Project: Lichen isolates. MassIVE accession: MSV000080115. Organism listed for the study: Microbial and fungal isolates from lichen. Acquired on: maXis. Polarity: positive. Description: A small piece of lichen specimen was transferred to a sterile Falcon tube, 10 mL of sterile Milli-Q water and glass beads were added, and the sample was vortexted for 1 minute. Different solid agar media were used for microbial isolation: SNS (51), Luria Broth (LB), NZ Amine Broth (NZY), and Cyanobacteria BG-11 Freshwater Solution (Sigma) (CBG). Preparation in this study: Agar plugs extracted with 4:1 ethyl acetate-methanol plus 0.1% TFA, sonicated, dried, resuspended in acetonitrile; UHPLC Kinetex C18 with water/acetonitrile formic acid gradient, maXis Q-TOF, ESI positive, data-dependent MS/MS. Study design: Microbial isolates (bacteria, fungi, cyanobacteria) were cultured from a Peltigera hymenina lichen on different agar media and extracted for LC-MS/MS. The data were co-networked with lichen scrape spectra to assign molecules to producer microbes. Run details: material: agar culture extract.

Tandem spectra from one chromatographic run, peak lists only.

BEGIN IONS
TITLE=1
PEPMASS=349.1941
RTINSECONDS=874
142.936 47
184.886 51
206.895 46
210.795 50
249.009 71
260.881 72
267.858 47
277.119 53
307.115 100
314.141 80
336.312 54
339.246 58
346.955 59
347.178 39
347.273 53
END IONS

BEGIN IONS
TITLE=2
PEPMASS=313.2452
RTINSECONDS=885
122.091 88
167.142 63
170.997 65
197.158 67
209.119 83
217.147 73
223.031 100
237.214 80
256.954 63
266.081 85
269.200 83
271.088 65
279.066 62
282.317 85
283.888 70
294.771 65
299.737 77
311.193 80
END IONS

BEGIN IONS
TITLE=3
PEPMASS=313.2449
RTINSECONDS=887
100.007 65
100.078 67
107.880 71
123.839 65
129.045 100
148.114 90
177.163 70
179.956 65
185.891 65
207.209 76
214.221 67
266.263 89
271.173 70
279.885 70
295.226 67
304.028 67
304.240 100
311.205 84
END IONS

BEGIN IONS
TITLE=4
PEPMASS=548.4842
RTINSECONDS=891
144.853 24
187.111 22
201.064 29
209.188 20
219.173 84
223.195 22
233.258 21
270.279 100
339.282 22
345.898 24
369.252 26
405.844 21
410.844 24
413.280 30
422.818 20
427.196 29
477.499 30
539.195 29
END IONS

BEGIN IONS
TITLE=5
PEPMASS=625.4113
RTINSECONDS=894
132.982 66
198.993 66
219.076 72
226.951 96
340.354 61
397.302 63
402.900 61
436.441 61
479.363 76
498.711 100
527.704 63
545.314 63
546.816 66
584.283 63
585.082 67
585.929 66
622.341 75
623.471 93
END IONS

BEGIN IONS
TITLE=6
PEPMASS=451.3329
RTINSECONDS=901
102.936 43
170.987 32
185.124 44
221.826 33
227.137 37
237.162 36
271.200 37
285.258 33
295.168 46
367.166 52
389.034 35
393.318 37
405.163 39
407.373 34
411.313 61
411.340 79
449.247 33
449.281 100
END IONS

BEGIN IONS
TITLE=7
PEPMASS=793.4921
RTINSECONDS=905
176.938 6
197.981 8
221.036 8
226.968 8
256.903 8
295.244 9
317.168 7
330.979 7
361.243 8
364.939 13
365.137 100
366.138 39
368.148 10
377.320 7
401.849 7
447.293 8
457.158 7
551.750 8
END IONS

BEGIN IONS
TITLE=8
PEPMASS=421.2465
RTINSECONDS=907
146.979 48
167.013 21
174.001 21
183.176 25
209.119 23
245.120 21
255.784 27
320.070 22
321.141 100
334.082 21
359.213 27
375.076 26
375.331 25
377.818 22
380.771 23
381.288 26
419.184 68
419.324 37
END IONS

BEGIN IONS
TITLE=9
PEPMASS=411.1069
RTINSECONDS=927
135.113 56
151.989 63
210.804 56
219.226 65
270.195 59
294.199 56
317.910 75
318.144 100
333.763 57
336.032 61
343.154 73
359.195 57
380.214 75
383.200 75
386.128 63
390.033 68
407.090 65
409.176 95
END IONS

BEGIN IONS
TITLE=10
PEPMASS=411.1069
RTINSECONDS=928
91.049 81
127.036 83
137.126 85
146.111 90
177.116 83
194.885 90
199.178 77
200.242 98
232.772 88
252.194 81
264.202 83
269.195 100
287.215 77
331.106 96
342.263 85
343.128 77
372.968 85
409.196 83
END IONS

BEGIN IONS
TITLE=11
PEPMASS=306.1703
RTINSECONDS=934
46.068 33
92.119 30
97.067 33
118.978 26
143.078 33
149.022 100
155.989 29
166.846 22
167.842 37
224.016 25
229.187 25
238.057 25
247.080 24
256.950 28
263.164 24
278.133 22
301.960 24
304.146 32
END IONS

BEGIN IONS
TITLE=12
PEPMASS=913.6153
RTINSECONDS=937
129.989 83
243.090 60
369.267 73
379.332 66
434.853 67
461.235 50
570.884 53
616.742 60
622.315 50
649.668 73
752.547 60
826.921 60
872.194 53
911.071 64
911.634 100
END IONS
